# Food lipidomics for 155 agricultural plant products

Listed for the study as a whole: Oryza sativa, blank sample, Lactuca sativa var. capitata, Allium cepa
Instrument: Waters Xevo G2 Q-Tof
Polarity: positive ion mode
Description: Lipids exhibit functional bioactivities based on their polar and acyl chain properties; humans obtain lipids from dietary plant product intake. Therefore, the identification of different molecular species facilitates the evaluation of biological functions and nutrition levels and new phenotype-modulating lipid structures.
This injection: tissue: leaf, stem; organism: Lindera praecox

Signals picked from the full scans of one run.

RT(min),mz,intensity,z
9.85,936.8735,3.4e2,-
9.86,1087.8990,9.1e2,-
9.86,622.6492,1.1e3,-
9.86,536.4376,8.1e2,-
9.86,907.8422,4.5e2,-
9.87,1039.9915,6.7e2,-
9.87,171.1529,4.4e2,-
9.87,1260.3251,3.6e2,-
9.87,190.9586,6.7e2,-
9.87,970.8623,6.0e2,-
9.88,933.8632,8.2e2,-
9.88,640.6850,5.8e2,-
9.88,338.3434,3.9e2,-
9.88,911.8492,3.1e2,-
9.88,691.4917,4.2e2,-
9.88,912.8332,3.1e2,-
9.89,155.1186,1.1e3,-
9.89,427.3795,5.7e2,-
9.89,1259.3138,4.9e2,-
9.89,1087.9221,4.4e2,-
9.89,171.1500,6.2e2,-
9.89,111.0921,7.3e2,-
9.89,1341.9480,4.2e2,-
9.89,207.1616,3.9e2,-
9.89,1058.9343,3.9e2,-
9.90,688.4929,4.8e2,-
9.90,696.6571,4.4e2,-
9.90,640.6979,4.2e2,-
9.90,1130.9863,2.9e2,-
9.90,1341.9899,3.2e2,-
9.91,149.9318,1.1e3,-
9.91,183.1534,3.9e2,-
9.91,151.1222,3.4e2,-
9.91,151.1255,3.5e2,-
9.91,846.8099,3.4e2,-
9.92,1342.9658,7.9e2,-
9.92,167.0393,6.6e2,-
9.92,125.1080,4.8e2,-
9.92,928.8321,3.6e2,-
9.92,114.0936,3.5e2,-
9.92,149.0241,8.0e2,-
9.92,139.1239,3.7e2,-
9.93,1020.8780,1.2e3,-
9.93,714.5195,3.4e2,-
9.93,1102.9752,5.6e2,-
9.93,895.8682,3.4e2,-
9.93,893.5338,3.1e2,-
9.93,872.5749,6.4e2,-
9.93,537.4487,2.9e2,-
9.94,170.1308,9.5e2,-
9.94,1034.8991,5.8e2,-
9.94,688.4731,4.8e2,-
9.94,301.2181,3.7e2,-
9.94,857.7508,3.2e2,-
9.94,398.3836,3.1e2,-
9.95,900.8349,6.8e2,-
9.95,1020.8565,5.7e2,-
9.95,919.7856,4.3e2,-
9.95,974.9083,3.0e2,-
9.95,871.5537,9.7e2,-
9.95,894.8323,5.5e2,-
9.95,129.1031,5.4e2,-
9.95,696.6620,3.5e2,-
9.95,918.8182,3.5e2,-
9.95,846.7753,2.9e2,-
9.96,1035.8874,7.5e2,-
9.96,899.8246,6.0e2,-
9.96,910.8439,3.3e2,-
9.96,1102.9533,8.2e2,-
9.96,188.9572,6.6e2,-
9.96,959.8878,4.0e2,-
9.96,901.8470,3.2e2,-
9.96,1061.9210,3.0e2,-
9.97,860.8144,9.8e2,-
9.97,949.6657,4.9e2,-
9.97,885.7985,3.3e2,-
9.97,338.3389,3.2e2,-
9.97,898.8424,3.0e2,-
9.97,872.5730,9.3e2,-
9.97,756.5389,3.1e2,-
9.97,1104.9708,3.1e2,-
9.97,918.7792,9.9e2,-
9.97,392.2863,4.7e2,-
9.98,857.7307,6.0e2,-
9.98,1060.9011,5.9e2,-
9.98,958.8671,5.6e2,-
9.98,933.8730,3.4e2,-
9.98,1085.9458,3.0e2,-
9.98,427.3809,6.1e2,-
9.98,156.1356,3.9e2,-
9.98,537.4450,3.9e2,-
9.98,1103.9381,3.2e2,-
9.99,860.8018,7.9e2,-
9.99,450.3509,7.6e2,-
9.99,392.2939,3.8e2,-
9.99,315.2518,3.6e2,-
9.99,147.9310,8.8e2,-
9.99,860.7867,6.9e2,-
9.99,895.8526,3.9e2,-
9.99,900.8514,3.9e2,-
